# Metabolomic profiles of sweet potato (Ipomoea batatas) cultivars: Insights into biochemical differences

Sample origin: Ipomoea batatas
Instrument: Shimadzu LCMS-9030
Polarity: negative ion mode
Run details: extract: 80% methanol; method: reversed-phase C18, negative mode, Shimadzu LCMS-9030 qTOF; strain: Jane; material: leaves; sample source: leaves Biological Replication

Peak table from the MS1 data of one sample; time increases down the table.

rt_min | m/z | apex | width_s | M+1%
3.60 | 623.317 | 2.7e3 | 4 | 36
3.60 | 246.077 | 1.9e3 | 8 | -
3.60 | 659.094 | 1.4e3 | 5 | -
3.60 | 305.107 | 1.1e3 | 5 | -
3.60 | 631.102 | 9.8e2 | 3 | -
3.61 | 425.167 | 2.2e3 | 4 | 26
3.61 | 441.095 | 1.3e3 | 5 | -
3.61 | 629.084 | 1.3e3 | 4 | -
3.61 | 515.122 | 2.4e3 | 2 | -
3.61 | 796.222 | 2.0e3 | 4 | -
3.61 | 448.155 | 1.4e3 | 4 | -
3.61 | 653.170 | 1.0e3 | 6 | -
3.61 | 805.131 | 1.0e3 | 4 | -
3.61 | 522.133 | 9.8e2 | 2 | -
3.61 | 732.176 | 9.8e2 | 7 | -
3.61 | 551.178 | 3.8e3 | 5 | 35
3.61 | 263.096 | 3.5e3 | 4 | -
3.61 | 438.142 | 2.9e3 | 4 | -
3.61 | 891.197 | 1.7e3 | 6 | -
3.61 | 827.223 | 1.7e3 | 4 | -
3.61 | 609.145 | 1.3e3 | 6 | -
3.62 | 535.135 | 2.9e3 | 9 | 20
3.62 | 769.206 | 1.5e3 | 4 | 52
3.62 | 389.089 | 1.4e3 | 4 | -
3.62 | 866.216 | 1.3e3 | 2 | -
3.62 | 703.154 | 1.2e3 | 4 | -
3.62 | 853.223 | 1.5e3 | 5 | -
3.62 | 338.981 | 1.1e3 | 2 | -
3.62 | 851.214 | 9.9e2 | 4 | -
3.62 | 566.150 | 9.6e2 | 2 | -
3.63 | 797.226 | 1.4e3 | 4 | -
3.63 | 427.124 | 1.4e3 | 5 | -
3.63 | 686.174 | 1.3e3 | 7 | -
3.63 | 399.130 | 3.5e3 | 4 | -
3.63 | 321.102 | 2.2e3 | 5 | -
3.63 | 275.075 | 1.3e3 | 5 | -
3.63 | 585.631 | 1.3e3 | 6 | -
3.63 | 839.227 | 9.8e2 | 2 | -
3.63 | 455.098 | 1.7e3 | 4 | -
3.63 | 423.136 | 1.6e3 | 6 | -
